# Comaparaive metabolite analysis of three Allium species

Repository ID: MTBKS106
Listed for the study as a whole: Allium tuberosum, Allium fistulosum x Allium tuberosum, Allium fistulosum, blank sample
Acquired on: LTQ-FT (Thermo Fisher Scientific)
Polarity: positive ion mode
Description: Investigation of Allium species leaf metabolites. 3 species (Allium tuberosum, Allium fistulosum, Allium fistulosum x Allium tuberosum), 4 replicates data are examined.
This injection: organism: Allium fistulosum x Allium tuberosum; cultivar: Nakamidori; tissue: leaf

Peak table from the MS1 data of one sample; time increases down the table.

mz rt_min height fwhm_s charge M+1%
204.051 29.91 3.0e5 14 - -
241.074 30.00 1.8e5 7 1 7
235.180 30.09 3.1e5 11 - -
358.165 30.15 1.2e5 10 - -
235.180 30.33 2.9e5 21 - -
241.074 30.33 2.2e5 21 - -
241.075 30.42 2.0e5 7 - -
241.074 30.54 2.5e5 18 1 9
235.180 30.57 3.0e5 13 - -
235.180 30.71 3.1e5 9 - -
241.074 30.74 2.3e5 11 - -
235.180 30.87 3.3e5 38 - -
645.291 30.89 3.7e5 10 1 43
235.181 30.92 2.7e5 7 - -
241.075 30.92 2.3e5 7 1 6
241.074 31.04 2.4e5 10 - -
235.181 31.16 3.1e5 8 - -
241.074 31.19 2.3e5 11 1 6
315.093 31.22 2.5e5 163 - -
645.292 31.22 1.5e5 11 - -
241.075 31.46 2.2e5 11 - -
235.180 31.49 3.2e5 40 1 17
612.244 31.52 5.0e5 11 1 41
241.075 31.61 2.4e5 7 - -
315.093 31.64 2.5e5 27 - -
685.276 31.67 1.3e5 9 1 47
601.158 31.70 1.9e5 9 1 34
564.265 31.70 1.3e5 9 - -
241.074 31.77 2.7e5 25 - -
163.025 31.94 2.2e5 16 - -
810.416 31.97 6.5e5 1149 1 38
204.051 31.97 1.2e5 11 1 19
235.180 32.03 2.8e5 7 - -
241.074 32.06 2.2e5 5 - -
645.291 32.06 1.5e5 11 1 40
211.028 32.28 2.1e5 8 1 12
241.075 32.28 1.7e5 8 1 9
235.180 32.38 3.3e5 42 - -
685.275 32.41 2.7e5 11 1 48
791.349 32.44 1.5e5 9 1 43
241.075 32.47 2.3e5 7 - -
241.074 32.56 2.9e5 18 1 8
241.075 32.77 2.5e5 8 - -
235.181 32.87 3.0e5 8 - -
810.917 33.03 5.4e5 1147 - -
314.269 33.03 4.3e5 9 1 26
235.180 33.22 3.4e5 26 - -
241.074 33.22 3.0e5 19 1 6
316.284 33.25 4.2e5 9 1 25
241.074 33.34 3.1e5 16 - -
241.075 33.40 2.5e5 7 - -
1027.841 33.43 1.5e5 65 - -
580.217 33.45 1.5e5 10 1 29
1027.591 33.45 1.3e5 45 2 82
315.093 33.48 3.2e5 119 - -
235.181 33.48 3.0e5 6 - -
282.101 33.48 1.3e5 25 - -
241.075 33.50 2.9e5 6 - -
334.295 33.55 3.4e5 7 1 14
269.102 33.55 2.2e5 10 1 15
330.264 33.62 5.0e5 12 1 20
235.180 33.62 3.5e5 32 - -
241.074 33.62 3.0e5 9 - -
316.284 33.64 2.5e6 9 1 2
317.288 33.64 6.7e5 9 1 8
316.284 33.94 9.4e5 9 1 28
241.074 33.94 3.3e5 19 1 6
224.012 33.94 1.3e5 40 - -
332.279 34.03 1.2e6 13 1 18
241.074 34.12 3.2e5 20 - -
235.181 34.12 3.0e5 7 - -
224.012 34.21 1.4e5 38 - -
235.180 34.33 3.5e5 16 - -
316.284 34.41 4.2e5 7 1 29
348.274 34.43 1.4e5 11 - -
315.093 34.54 3.9e5 54 - -
235.180 34.54 3.7e5 13 - -
241.074 34.54 3.4e5 27 - -
821.236 34.54 1.8e5 17 - -
282.101 34.54 1.7e5 62 - -
821.837 34.54 1.3e5 19 - -
1013.065 34.56 3.3e5 17 1 14
1012.814 34.56 2.9e5 18 2 93
1349.750 34.56 2.7e5 21 3 229
1026.544 34.56 2.5e5 19 1 18
1026.294 34.56 2.2e5 17 2 96
821.437 34.56 2.2e5 16 - -
1013.565 34.56 1.8e5 16 - -
1012.564 34.56 1.4e5 13 - -
1027.045 34.56 1.3e5 16 - -
1351.035 34.56 1.2e5 21 - -
821.637 34.59 1.7e5 17 - -
235.181 34.62 3.4e5 10 - -
332.279 34.75 7.0e6 11 1 18
241.074 34.83 3.1e5 11 - -
224.012 34.83 1.3e5 17 - -
241.074 34.88 3.2e5 5 - -
333.284 34.90 5.0e5 11 - -
235.180 34.96 3.3e5 21 - -
333.283 35.03 1.1e6 12 - -
